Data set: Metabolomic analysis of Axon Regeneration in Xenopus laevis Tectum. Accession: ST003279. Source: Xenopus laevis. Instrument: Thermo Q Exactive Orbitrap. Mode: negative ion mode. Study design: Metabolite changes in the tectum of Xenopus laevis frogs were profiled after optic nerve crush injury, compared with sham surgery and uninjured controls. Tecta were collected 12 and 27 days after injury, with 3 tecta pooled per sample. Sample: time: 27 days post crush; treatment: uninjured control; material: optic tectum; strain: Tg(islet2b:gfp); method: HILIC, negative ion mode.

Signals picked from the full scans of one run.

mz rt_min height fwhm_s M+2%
174.9554 6.75 3.3e3 4 -
330.9640 6.75 2.1e3 21 -
82.9707 6.78 6.4e3 4 -
789.4018 6.82 2.2e3 13 -
172.0873 6.83 3.4e4 3 -
238.9316 6.83 1.5e4 4 -
316.9481 6.83 1.2e4 10 -
374.9070 6.83 4.3e3 12 -
264.9347 6.83 4.3e3 13 -
196.9465 6.83 3.7e3 10 -
296.8905 6.83 3.6e3 13 -
262.9764 6.83 2.7e3 14 -
150.9407 6.83 2.6e3 18 -
136.8614 6.83 2.1e3 16 -
162.8383 6.85 6.0e4 4 -
180.9724 6.85 5.5e4 4 -
102.9556 6.85 2.7e4 4 -
248.9605 6.85 2.6e4 10 -
170.9435 6.85 1.6e4 7 -
208.0643 6.85 1.3e4 4 -
170.8701 6.85 1.1e4 9 -
82.9529 6.85 9.4e3 7 -
104.9527 6.85 7.7e3 5 -
258.9161 6.85 5.7e3 17 -
137.0082 6.85 5.4e3 6 -
218.0932 6.85 5.2e3 7 -
94.9238 6.85 5.0e3 6 -
174.9554 6.85 4.7e3 17 -
210.0614 6.85 4.5e3 9 -
113.9878 6.85 4.5e3 9 -
189.9310 6.85 4.1e3 12 -
384.9358 6.85 4.0e3 10 -
452.9233 6.85 2.4e3 14 -
84.9499 6.85 2.1e3 7 -
92.9268 6.87 5.8e3 8 -
240.9287 6.87 4.1e3 9 -
172.9406 6.90 3.7e3 12 -
173.0907 6.90 3.7e3 12 -
146.9377 6.90 2.5e3 15 -
164.8354 6.92 2.0e4 9 -
190.9279 6.92 1.2e4 8 -
134.8639 6.92 8.9e3 7 -
172.8672 6.92 7.0e3 13 -
228.9027 6.92 6.1e3 13 -
306.9194 6.92 6.0e3 5 -
208.9342 6.92 5.5e3 9 -
160.8429 6.92 4.3e3 13 -
136.8621 6.92 4.0e3 16 -
127.0003 6.92 3.8e3 5 -
158.9903 6.92 3.6e3 8 -
230.8998 6.92 3.1e3 9 -
326.9037 6.92 3.0e3 16 -
194.9882 6.92 2.7e3 20 -
218.9632 6.92 2.6e3 16 -
166.8324 6.92 2.5e3 16 -
161.8416 6.92 2.4e3 16 -
179.9021 6.92 2.3e3 19 -
298.8876 6.92 2.3e3 20 -
288.8589 6.92 2.0e3 7 -
242.9435 6.92 2.0e3 19 -
158.8459 6.95 4.5e3 19 -
126.8800 6.95 2.9e3 10 -
204.9437 6.95 2.0e3 15 -
80.9736 7.02 4.0e4 5 -
164.8354 7.02 1.8e4 6 -
190.9279 7.02 8.5e3 7 -
134.8639 7.02 5.6e3 7 -
230.8998 7.02 2.9e3 6 -
129.9748 7.02 2.6e3 19 -
209.0677 7.02 2.5e3 21 -
180.9724 7.08 4.1e4 8 -
102.9556 7.08 1.9e4 3 -
82.9529 7.08 6.4e3 8 -
92.9268 7.08 5.5e3 6 -
94.9239 7.08 3.6e3 7 -
257.9191 7.08 2.4e3 8 -
80.9736 7.27 3.1e4 6 -
82.9706 7.27 1.1e4 5 -
105.0181 7.27 5.1e3 6 -
789.4168 7.27 2.0e3 10 -
172.0873 7.29 4.7e4 4 -
180.9724 7.29 4.4e4 4 -
164.8353 7.29 2.4e4 8 -
208.0643 7.29 2.1e4 8 -
170.9435 7.29 1.5e4 8 -
170.8701 7.29 1.3e4 8 -
238.9316 7.29 1.3e4 4 -
316.9481 7.29 1.0e4 8 -
210.0613 7.29 6.9e3 9 -
174.9554 7.29 6.8e3 8 -
228.9027 7.29 6.3e3 3 -
172.9406 7.29 5.5e3 8 -
189.9310 7.29 5.4e3 8 -
104.9527 7.29 4.9e3 5 -
208.9342 7.29 4.4e3 3 -
129.9748 7.29 3.2e3 9 -
158.9902 7.32 3.0e3 12 -
180.9724 7.34 3.3e4 4 -
102.9556 7.37 2.7e4 6 -
82.9706 7.37 2.3e4 8 -
